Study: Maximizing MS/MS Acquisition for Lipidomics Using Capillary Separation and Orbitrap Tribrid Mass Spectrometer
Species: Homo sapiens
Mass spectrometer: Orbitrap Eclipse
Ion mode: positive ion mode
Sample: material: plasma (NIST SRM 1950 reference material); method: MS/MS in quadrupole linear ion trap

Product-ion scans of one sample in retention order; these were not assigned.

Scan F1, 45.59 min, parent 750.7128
Big peaks (above 30% of base peak): 85.0591	100.0180	134.9950	146.9520	183.9580	361.1280	387.2360	389.9950	508.9671	604.6340	607.2670	607.7040	621.8391	626.6171	630.7321	663.4160	732.7330	733.3230
Mid-size peaks (5-30%): 120.1480	185.0410	193.2440	202.0951	292.3060	310.3571	372.1720	400.7810	413.2930	441.6810	472.7320	476.5481	481.4750	599.3380	647.8890	655.4731	709.4280	714.8660

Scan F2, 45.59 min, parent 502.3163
Big peaks (above 30% of base peak): 102.0710	119.0730	308.2610	484.3511
Mid-size peaks (5-30%): 80.9860	85.9980	90.8820	95.0820	109.0100	165.1631	173.7990	198.9870	204.0860	217.0310	224.8640	237.8540	241.8731	252.1950	257.2100	266.0790	271.1950	291.1971	292.1451	292.9330	325.2570	325.9420	333.2030	352.8310	361.2620	392.9260	394.1010	395.3581	424.2391	443.1510	443.4810	452.0040

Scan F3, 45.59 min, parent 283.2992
Big peaks (above 30% of base peak): 88.0240	142.0381
Mid-size peaks (5-30%): 54.9501
Small peaks (below 5%): 56.9471	68.9860	71.0291	81.0850	83.1080	95.0710	97.0360	99.0911	109.0290	111.0620	176.9931	211.0311	223.0520	268.9440

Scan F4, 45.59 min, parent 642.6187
Big peaks (above 30% of base peak): 341.1371	369.1920	607.6431
Mid-size peaks (5-30%): 70.9280	81.0760	94.9460	96.0050	102.1060	128.0380	134.9531	147.1430	161.1140	162.0471	175.0460	187.0281	189.1310	202.8760	211.9771	215.0371	217.1621	233.2961	326.2090	328.1261	339.0670	340.3840	343.7320	371.2320	398.1600	450.7530	452.7700	472.0010	497.9581	529.4111	537.2470	548.4811	624.5291

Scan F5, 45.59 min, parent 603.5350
Big peaks (above 30% of base peak): 67.0110	68.9781	81.1050	83.1090	95.0370	109.1100	111.0640	121.0900	123.0480	135.1350	247.2220	265.2740
Mid-size peaks (5-30%): 70.9750	79.0690	85.1160	93.1101	102.1081	107.0731	125.1350	137.0950	139.0471	148.9660	151.0420	153.1221	165.0080	252.3051	357.8110	400.7751	412.8930	413.7540	428.9490	455.9451	470.6831	497.7301	512.7720	540.1111

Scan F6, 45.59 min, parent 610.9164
Big peaks (above 30% of base peak): 354.9070	356.0691
Mid-size peaks (5-30%): 72.9040	91.0481	149.0781	221.2770	222.1980	224.8520	239.0240	239.9020	240.2590	283.0530	284.9881	298.8680	300.1130	345.8411	355.2590	378.6851	384.7690	414.9970	416.2500	420.7231	426.6771	427.0811	428.9731	441.8900	463.0390	468.7111	469.1910	472.9160	483.7890	484.3880	510.7730	514.8560	542.9431	561.0950

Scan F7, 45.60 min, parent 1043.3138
Big peaks (above 30% of base peak): 356.7061	384.7700	426.7231	441.7310	468.9150	510.8680	525.8151	552.9180
Mid-size peaks (5-30%): 357.1190	383.7211	399.9621	401.2261	424.8540	425.8951	427.2220	436.8330	460.7561	467.8280	469.2880	483.8000	492.9361	500.6760	504.7840	521.0510	524.5970	526.3350	538.7521	549.0150	551.9431	553.2480	584.6550	584.9780	585.2870	605.1150	697.7500	797.9720

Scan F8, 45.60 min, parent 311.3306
Big peaks (above 30% of base peak): 221.1420	224.9890	238.9901
Mid-size peaks (5-30%): 56.9851	69.0290	71.0670	72.9881	91.0340	227.0540
Small peaks (below 5%): 54.9900	58.9581	75.0971	80.9870	82.9650	85.0961	93.0510	95.0630	97.0481	100.9231	109.1270	122.9000	124.9960	132.8830	135.1640	147.0330	149.0701	151.0241	152.9470	209.0321	223.0480	237.9640	241.2370	241.9041	264.8940	275.1931	292.9770

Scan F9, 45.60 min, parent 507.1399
Big peaks (above 30% of base peak): 123.0740	381.8650	423.7841
Mid-size peaks (5-30%): 73.9861	87.9360	89.0650	104.0930	124.0810	199.1671	312.1021	354.0791	356.7260	365.7421	367.4460	381.4400	382.2690	395.9680	407.1841	412.0920	441.7031	459.0680	465.9120	467.3640	490.2060	490.6690	491.3811
Small peaks (below 5%): 86.0560	192.9750	245.0291	340.9661	411.4500	419.8890	420.2240	421.9030	480.0480	481.8040

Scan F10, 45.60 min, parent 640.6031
Big peaks (above 30% of base peak): 135.1360	369.3080
Mid-size peaks (5-30%): 71.9990	81.0000	89.0441	102.0771	123.0860	140.0291	147.0580	160.9680	168.0000	175.0981	176.9320	207.2100	216.0500	310.3230	311.1210	338.8320	339.3611	339.6660	341.0770	367.2291	369.7411	400.6650	403.8620	423.3070	433.0000	455.0530	470.4380	488.6911	502.5981	516.8340	519.2330	605.3181	605.6500	622.8511

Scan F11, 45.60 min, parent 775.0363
Big peaks (above 30% of base peak): 314.2671	315.3010	425.8110	467.8140	509.9311	541.8750	578.0400	605.0391	715.0391
Mid-size peaks (5-30%): 184.0640	355.9370	382.8810	383.8210	398.8010	399.9710	424.6880	439.8630	440.8770	441.8890	466.9650	471.7110	482.7450	494.7840	509.0310	513.7891	514.7480	521.0670	524.8630	525.8491	551.9970	563.8990	590.8850	591.2760	609.8290
Small peaks (below 5%): 535.9210	563.1580

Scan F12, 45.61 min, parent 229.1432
Big peaks (above 30% of base peak): 100.1111
Mid-size peaks (5-30%): 54.9961	69.0110	88.0930	95.1111	114.0421	151.0430
Small peaks (below 5%): 56.9201	67.0081	70.0810	71.0910	73.0030	81.0920	83.0470	85.0890	92.9820	96.0830	97.0550	99.1251	101.0100	105.0500	107.0861	108.1170	109.1011	110.9420	113.1280	117.1010	118.9440	121.0201	129.0111	133.0790	157.0811	158.9391	182.9411	187.1111	211.1250

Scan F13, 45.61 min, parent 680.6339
Big peaks (above 30% of base peak): 495.2230	551.2621	607.3440	663.3710
Mid-size peaks (5-30%): 87.9040	210.2260	312.2350	360.6910	369.2601	383.3840	388.8781	389.3600	393.2171	423.1731	430.7890	436.2031	438.9860	490.5350	494.5500	511.0891	512.2391	514.8981	529.8890	535.4110	550.4430	551.6570	553.3441	554.9860	556.8470	557.3611	589.0900	592.8110	606.3610	662.4620	663.9070
Small peaks (below 5%): 373.9051

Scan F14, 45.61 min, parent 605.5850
Big peaks (above 30% of base peak): 68.9230	71.0450	81.1131	83.0470	85.0430	95.0460	109.0941	265.2960	299.3360	346.2870	570.5201	570.8461
Mid-size peaks (5-30%): 66.9620	107.1010	111.0790	121.1030	123.1041	135.1340	137.1120	153.1180	163.0430	247.1190	267.0601	345.2170	359.8401	414.6870	415.8381	430.7881	457.8151	458.1710	521.6440	521.9990	541.9610
Small peaks (below 5%): 109.9070	156.9951	165.1390

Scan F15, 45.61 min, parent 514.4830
Big peaks (above 30% of base peak): 88.0500
Mid-size peaks (5-30%): 89.0421	371.8531	385.8830	399.4300	399.7890	400.3600
Small peaks (below 5%): 83.0750	92.9930	99.9961	144.9701	202.1030	250.0650	293.2951	358.0930	384.2960	385.1181	386.2250	401.1931	402.9731	403.3130	403.7470	425.2821	429.1221	431.9451	441.0830	441.6530	444.5230	448.2440	455.0850	459.1281	459.4460	464.3970	477.2191	497.3960	501.7731

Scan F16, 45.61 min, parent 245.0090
Big peaks (above 30% of base peak): 54.9380	56.9311	73.0190	83.0970	84.0691	98.9900	119.1180	144.9951	160.9880	162.9030	185.0460	217.1220
Mid-size peaks (5-30%): 55.9610	68.9420	81.0430	87.0010	100.9660	105.0490	107.1251	109.1450	110.9731	120.8850	132.8370	146.9951	149.0831	157.1120	159.0120	171.0511	175.0250	183.1151	187.0230	189.1500	200.0710	202.9501	216.7630	227.0331

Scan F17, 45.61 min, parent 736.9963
Big peaks (above 30% of base peak): 88.0610	102.0010	384.7191	441.7361	468.9340	510.9560	525.9291	552.9490	616.7760	620.1860	658.9301
Mid-size peaks (5-30%): 74.0500	356.6640	356.9940	398.7140	399.7841	410.8550	426.6880	427.1480	427.9331	438.4760	472.7881	482.7711	484.0301	512.7710	514.8940	538.0420	540.0421	557.8940	585.0990	592.7250	598.7950	619.1380	619.7701	653.2001	718.8740

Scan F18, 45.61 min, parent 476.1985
Big peaks (above 30% of base peak): 88.0410	142.0940	149.0790	150.0940	168.0220	202.0981	221.0750	222.0181	223.0740	224.0120	225.0570	227.1280	240.1281	241.0491	300.1320	301.0350	334.6820	356.0060	372.0930
Mid-size peaks (5-30%): 73.0791	102.0090	123.1660	184.0990	219.2621	226.0870	227.9680	241.8960	284.0350	296.1131	297.1100	297.9520	299.3750	302.1830	371.0880	371.4220	461.3000

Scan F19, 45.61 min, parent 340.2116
Big peaks (above 30% of base peak): 57.0190	97.0200	100.1271	164.8621	182.1470	210.1501	213.2160	221.1260	249.1400	276.8370
Mid-size peaks (5-30%): 54.8930	58.9850	68.9840	71.0350	80.9470	83.0380	84.9330	88.0141	94.9520	99.1150	101.0230	102.0861	109.1400	111.1431	123.1000	127.1530	134.9890	137.0620	148.9900	178.1741	192.9720	227.0950	238.9581	267.2060	277.1400	284.2750

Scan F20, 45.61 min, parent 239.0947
Big peaks (above 30% of base peak): 56.9101	97.0210	222.0120
Mid-size peaks (5-30%): 54.9720	71.0721	72.9910	73.9550	83.0501	85.0180	88.0020	88.9170	92.1190	103.1030	104.9980	107.0750	109.1390	111.9620	121.0181	122.0991	129.9670	142.0401	149.1090	150.0140	154.0630	156.0471	158.0211	166.0251	166.9331	168.9780	170.0140	180.1760	181.9801	183.9590	193.7841	197.9180	211.1010

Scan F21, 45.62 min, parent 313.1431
Big peaks (above 30% of base peak): 54.9180	81.0971	90.9740	92.0130	121.1550	139.1240	148.9740	203.0000	226.1210
Mid-size peaks (5-30%): 55.9370	56.9180	69.0180	79.0091	82.0680	83.0720	88.1040	93.0480	95.0610	97.0181	99.0210	101.1130	105.0051	109.0720	111.1451	123.0090	133.0601	149.9890	151.0570	156.9910	158.9780	185.1450	187.0390	225.1201	227.1401	255.2500	297.1290

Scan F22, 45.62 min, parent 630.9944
Big peaks (above 30% of base peak): 356.4300	356.8070	371.8091	380.8490	413.8340	422.8260	441.0510	482.8921
Mid-size peaks (5-30%): 264.2750	291.1420	353.0361	353.8990	356.0540	368.9400	371.1241	381.4640	395.7190	396.6940	400.6760	437.8061	440.4950	447.8080	455.8410	464.9510	466.7820	479.0520	479.8470	481.0231	497.8910	506.9011	509.1050	522.0001	524.9601	539.8160	548.9620	588.9020

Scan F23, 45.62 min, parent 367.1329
Big peaks (above 30% of base peak): 101.0040	196.9891	198.0700
Mid-size peaks (5-30%): 56.9210	58.9420	73.9471	83.0641	88.0840	98.9200	102.0631	167.0220	245.0330	323.2240	353.2580	353.8820
Small peaks (below 5%): 70.8840	80.9790	98.0630	100.1141	115.0011	121.1350	123.1160	131.1430	159.0630	183.8100	190.8750	202.0620	204.0370	262.7960	295.1950	297.9070	311.2171	312.1841	315.2421	318.3340	357.8060

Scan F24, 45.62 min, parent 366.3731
Big peaks (above 30% of base peak): 56.9541	59.0090	71.0800	88.0940	356.7860
Mid-size peaks (5-30%): 54.9321	69.0180	71.9931	80.9840	83.0830	102.1011	111.1120	125.1020	128.1681	135.0610	156.9981	159.0491	160.9701	175.1940	177.0690	179.9200	184.9581	195.0740	206.9561	208.1660	215.9521	238.1591	246.0260	250.1330	278.9691	320.2310	331.3300	348.0220	349.2321	356.3070	357.2161

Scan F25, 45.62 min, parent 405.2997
Big peaks (above 30% of base peak): 56.9980	71.0950	99.1131	102.1411	148.9791	224.0950	227.0080	302.1511
Mid-size peaks (5-30%): 72.9630	85.0900	97.0970	99.9671	113.0980	121.0960	123.1150	127.0231	146.9071	201.0570	201.8461	221.2711	223.0071	225.2040	227.9260	240.8980	242.1411	245.8490	295.8710	297.2261	298.0960	299.1861	300.0750	301.2060	316.2111	334.9410	363.4400	387.0600

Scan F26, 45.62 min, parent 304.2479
Big peaks (above 30% of base peak): 69.0500	111.0640
Mid-size peaks (5-30%): 54.9380	71.0230	81.0530	88.0101	99.0620	113.0710	142.0801	143.0150	199.1540	215.1441
Small peaks (below 5%): 56.9771	85.0100	86.8660	89.1160	91.0630	96.0210	100.1240	117.0350	121.1170	135.0021	140.8830	146.9571	159.8200	203.1920	205.9630	210.0841	212.1490	219.9311	241.1911	244.3001	244.9020	262.0461	286.1410	287.1310

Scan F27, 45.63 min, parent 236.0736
Big peaks (above 30% of base peak): 56.9860	95.0770	140.8910	180.0551	218.9691
Mid-size peaks (5-30%): 55.9470	57.9420	58.9760	74.0711	76.9770	104.0270	105.0630	133.0540	135.0891	159.0021	179.1510	218.2650
Small peaks (below 5%): 85.9671	89.0930	101.0330	107.0510	108.8890	113.0690	115.0650	122.9670	136.0510	137.9610	143.0870	145.0710	149.0651	160.1321	170.9350	175.1961	191.0001	194.0890	200.1580

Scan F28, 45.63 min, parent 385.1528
Big peaks (above 30% of base peak): 225.0080	227.0170	240.9160	358.7900
Mid-size peaks (5-30%): 73.0770	74.0190	90.9740	98.9780	109.0470	148.9041	151.0580	167.0480	168.1541	169.0360	221.0530	222.1861	222.9920	226.0860	229.0410	238.9920	240.1550	283.1540	285.1190	297.0330	297.7720	298.1641	298.9580	300.9820	301.3080	331.1680	369.4140
Small peaks (below 5%): 88.0280	92.1170	149.9340	230.8130	246.0510

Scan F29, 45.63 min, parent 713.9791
Big peaks (above 30% of base peak): 382.7751	397.7320	424.6560	425.0570	466.8141	481.8590	508.8741	512.8380	577.0021	604.0460
Mid-size peaks (5-30%): 354.6570	355.0570	369.7721	398.7220	427.2631	438.6920	439.4480	439.8040	440.1550	445.5390	466.1350	477.6940	482.8101	492.9400	493.6980	509.3920	513.8661	515.6821	519.7870	534.9171	540.6860	541.0381	561.7321	562.1040	562.7790	589.8010

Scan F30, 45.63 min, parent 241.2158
Big peaks (above 30% of base peak): 54.9870	56.9770	68.9920	95.0581	97.0990	105.0800	109.0040	111.0710	121.1071	156.9201	185.0840	223.1790
Mid-size peaks (5-30%): 66.9881	70.9520	78.9850	85.0101	86.9960	90.9321	92.9110	100.0940	106.9970	114.0780	122.9760	125.0101	132.9810	135.0061	142.9751	147.0060	149.0320	162.9810	166.9761	171.0960	195.0730	199.1450	205.1461	226.0901

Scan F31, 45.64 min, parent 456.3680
Big peaks (above 30% of base peak): 74.0280	85.1161
Mid-size peaks (5-30%): 83.0510	88.0200	88.9940	97.0660	103.0401	115.1410	119.1400	131.0580	160.9441	184.1160	214.0960	215.0201	231.1051	232.1570	239.1460	243.1270	249.0170	263.1851	266.8300	271.2321	295.1701	302.3201	314.3051	338.9890	356.2620	356.9881	357.4260	360.3170	366.1980	382.0680	386.6511	403.4211	424.4750	438.1870

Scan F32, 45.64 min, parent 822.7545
Big peaks (above 30% of base peak): 184.0730	524.6121	550.6090	640.5650
Mid-size peaks (5-30%): 81.0750	84.0010	86.0260	95.0990	97.0590	109.0831	123.0700	125.0171	184.9780	203.1200	247.1860	248.9210	281.2410	373.2490	484.4390	512.5860	523.4450	549.5020	551.4830	552.3260	552.6280	578.6120	580.7410	641.1800	691.6970	718.4400	728.4080	805.8890
Small peaks (below 5%): 520.9220	524.2241	563.5790	761.1320

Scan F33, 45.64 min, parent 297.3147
Big peaks (above 30% of base peak): 54.9501	56.9671	72.9840	82.9870	224.9800	227.0280
Mid-size peaks (5-30%): 69.0231	75.0461	81.0630	85.0850	87.0831	91.0190	93.0650	95.0201	97.0290	99.0361	109.1180	111.1321	120.8900	123.0791	133.1060	135.1550	139.0330	163.0130	172.9670	185.1481	199.0190	213.0721	226.0820	229.0981	237.2380	267.1100	279.1640	281.0350	282.7130	283.1740

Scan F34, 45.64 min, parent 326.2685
Big peaks (above 30% of base peak): 59.0131	241.9760
Mid-size peaks (5-30%): 56.9271	71.0180	85.0571	88.0301	89.0171	116.9610	121.0920	182.9741	284.2120
Small peaks (below 5%): 44.9780	61.8950	69.0580	74.0761	80.9810	82.9860	84.1010	94.9340	97.0670	115.0451	129.0680	139.0270	146.9930	165.1000	175.0980	195.1141	240.1000	252.1970	253.1170	266.1710	279.9080	281.2711	283.8500	308.1091	309.1481

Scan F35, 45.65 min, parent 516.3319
Big peaks (above 30% of base peak): 102.1010
Mid-size peaks (5-30%): 85.0450	88.0341	119.1200	327.2491	355.2220
Small peaks (below 5%): 56.9370	89.0991	120.9720	127.1410	134.9760	142.1501	175.1311	216.2000	243.9070	327.7150	355.6880	357.8941	362.3681	415.2580	460.3790	487.4030	488.2140	498.3330	498.6790	499.1530

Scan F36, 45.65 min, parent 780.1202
Big peaks (above 30% of base peak): 184.0270	597.5630
Mid-size peaks (5-30%): 146.9220	386.6960	446.1030	466.9200	472.8340	514.9810	518.5461	524.1230	530.9060	539.9280	546.9051	550.9710	551.4301	556.8450	575.5171	582.7570	583.0670	610.0231	626.1761	721.5640
Small peaks (below 5%): 102.0451	264.1550	387.6891	412.7740	428.7290	430.7490	446.9050	476.1011	531.8260	574.9540	581.6390	635.3280	650.1501	650.9060

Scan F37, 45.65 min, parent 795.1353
Big peaks (above 30% of base peak): 102.0690	184.1580
Mid-size peaks (5-30%): 103.1341	272.7521	330.1701	399.3560	404.4030	434.9310	439.7711	462.7330	508.9510	509.6960	524.8390	551.9490	555.9520	584.6960	753.2410	777.2050
Small peaks (below 5%): 71.0600	86.1170	88.1040	184.9100	327.1001	328.2790	411.0320	469.1560	485.4100	502.6060	508.3430	544.0140	570.1661	584.3160	587.9310	636.0650	759.3571	767.2530

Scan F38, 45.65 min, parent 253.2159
Big peaks (above 30% of base peak): 56.9560	69.0320	81.0640	95.0831	97.0850	98.9900	109.0580	140.9720	179.0160	197.1410
Mid-size peaks (5-30%): 54.8951	58.9541	66.9510	71.0360	83.1060	85.0980	88.9840	111.0990	119.1521	121.0880	122.9790	135.0641	137.0860	147.1050	149.0591	150.9870	154.8660	157.1091	159.0540	169.2071	189.0310	193.0571	211.0920	225.0890	228.9820	235.1980

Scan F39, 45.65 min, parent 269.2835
Big peaks (above 30% of base peak): 99.0421
Mid-size peaks (5-30%): 54.9201	57.0151
Small peaks (below 5%): 69.0311	70.9411	85.0800	95.0570	97.0320	109.0660	111.0760	123.0331	139.0940	142.0471	152.9420	185.1151	195.0551	213.1210	251.1950

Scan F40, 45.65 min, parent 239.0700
Big peaks (above 30% of base peak): 56.9590	73.0080	91.0601	104.9890	221.1310
Mid-size peaks (5-30%): 54.9680	58.9431	66.9610	68.9850	71.0130	81.0040	85.1100	95.1160	97.0030	107.1181	109.1090	119.1410	123.0500	124.9251	133.0940	135.0200	137.0610	161.0710	163.1800	165.0390	169.0610	179.1160	183.0421	193.0460	197.0860	203.1041	210.8711
Small peaks (below 5%): 110.9490	151.0430	152.8500	177.0511
